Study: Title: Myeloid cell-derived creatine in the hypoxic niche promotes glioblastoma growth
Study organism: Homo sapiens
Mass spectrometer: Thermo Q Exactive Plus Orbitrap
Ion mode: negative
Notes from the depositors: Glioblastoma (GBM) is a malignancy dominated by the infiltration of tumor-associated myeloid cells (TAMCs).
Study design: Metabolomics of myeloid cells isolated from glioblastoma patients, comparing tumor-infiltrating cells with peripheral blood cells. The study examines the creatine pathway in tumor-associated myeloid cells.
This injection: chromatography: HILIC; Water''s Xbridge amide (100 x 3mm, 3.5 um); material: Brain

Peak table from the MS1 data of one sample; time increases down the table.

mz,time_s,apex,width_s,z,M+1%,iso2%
339.2099,260,1.9e5,22,-,-,-
253.0618,260,9.4e4,20,-,-,-
339.2002,260,9.1e4,31,-,-,-
315.2096,260,9.1e4,18,-,-,-
271.0937,260,7.1e4,20,-,-,-
194.0458,260,6.9e4,12,-,-,-
363.2100,262,5.1e5,25,1,22,-
107.0250,262,1.1e5,29,-,-,-
213.0535,262,9.5e4,18,-,-,-
119.0703,262,5.2e4,18,-,-,-
183.0662,264,1.6e5,37,-,-,-
144.9733,264,1.4e5,57,-,-,-
178.0090,264,9.8e4,24,-,-,-
191.0561,264,8.9e4,20,-,-,-
124.0040,264,6.8e4,12,-,-,-
343.2133,264,6.4e4,20,-,-,-
128.9595,266,1.9e5,43,-,-,-
157.0141,266,1.4e5,39,-,-,-
118.9307,266,1.2e5,33,-,-,-
182.9985,266,1.0e5,27,-,-,-
139.0513,266,1.0e5,47,-,-,-
196.0018,266,1.0e5,10,-,-,-
245.0666,266,7.9e4,20,-,-,-
276.0374,268,5.6e5,25,-,-,-
138.0197,268,3.2e5,39,-,-,-
152.0120,268,2.9e5,29,-,-,-
226.0207,268,2.2e5,33,-,-,-
307.0702,268,2.1e5,43,-,-,-
183.9908,268,1.9e5,27,-,-,-
179.0348,268,1.8e5,31,-,-,-
661.2778,268,1.6e5,25,-,-,-
96.0091,268,1.2e5,31,-,-,-
110.0013,268,1.1e5,25,-,-,-
254.9679,268,1.1e5,41,-,-,-
121.0044,268,1.0e5,20,-,-,-
88.0403,270,2.8e6,16,-,-,-
167.9794,270,2.7e5,25,-,-,-
125.0379,270,1.3e5,20,-,-,-
116.0253,270,1.0e5,33,-,-,-
232.0285,270,9.0e4,16,-,-,-
94.0046,270,7.8e4,24,-,-,-
61.0179,272,2.5e6,147,-,-,-
146.9083,272,2.0e5,47,-,-,-
220.0097,272,1.8e5,41,-,-,-
180.0876,272,1.8e5,27,-,-,-
288.9088,272,1.5e5,41,-,-,-
209.9342,272,1.4e5,24,-,-,-
132.9543,272,1.2e5,27,-,-,-
303.0484,272,1.2e5,53,-,-,-
113.0356,272,1.2e5,53,-,-,-
171.1391,272,1.1e5,49,-,-,-
154.0090,272,9.7e4,20,-,-,-
121.0643,274,3.1e5,10,-,-,-
182.9880,274,2.3e5,39,-,-,-
231.0443,274,1.9e5,37,-,-,-
87.0451,274,1.6e5,29,-,-,-
220.0379,274,1.5e5,14,-,-,-
110.0440,274,1.2e5,35,-,-,-
167.0712,274,8.6e4,18,-,-,-
125.9000,276,1.1e6,39,-,-,-
149.0454,276,8.7e5,25,-,-,-
120.9932,276,5.0e5,37,-,-,-
223.7981,276,3.0e5,39,-,-,-
231.0679,276,2.3e5,25,-,-,-
221.8004,276,2.3e5,55,-,-,-
167.8775,276,2.1e5,61,-,-,-
113.9889,276,1.4e5,33,-,-,-
155.0462,276,1.2e5,35,-,-,-
197.0222,276,1.2e5,25,-,-,-
97.0406,276,1.1e5,39,-,-,-
171.0244,278,2.5e6,29,1,8,-
121.0340,278,1.4e6,45,1,10,10
413.2912,278,3.9e5,33,1,31,-
461.2913,278,3.1e5,29,-,-,-
151.0400,278,2.9e5,65,-,-,-
121.0367,278,2.7e5,10,-,-,-
250.9816,278,1.8e5,35,-,-,-
112.0404,278,1.8e5,84,-,-,-
415.3070,278,1.2e5,24,-,-,-
84.9906,278,1.2e5,27,-,-,-
507.2724,278,1.0e5,14,-,-,-
177.9815,278,8.6e4,29,-,-,-
115.0036,280,2.9e6,14,-,-,-
121.0248,280,1.3e6,25,-,-,-
293.0545,280,1.1e6,51,-,-,-
105.9603,280,7.1e5,167,-,-,-
203.0326,280,6.3e5,35,-,-,-
217.0172,280,5.2e5,39,-,-,-
121.0353,280,5.0e5,43,-,-,-
121.0652,280,5.0e5,29,-,-,-
121.0402,280,4.5e5,12,-,-,-
281.0221,280,3.5e5,25,-,-,-
118.0047,280,2.8e5,108,-,-,-
114.0196,280,1.5e5,18,-,-,-
282.0749,280,1.4e5,37,-,-,-
149.9976,280,1.3e5,12,-,-,-
228.2048,280,9.8e4,14,-,-,-
77.0396,282,8.2e5,31,-,-,-
65.0144,282,6.3e5,190,-,-,-
204.9908,282,5.4e5,35,-,-,-
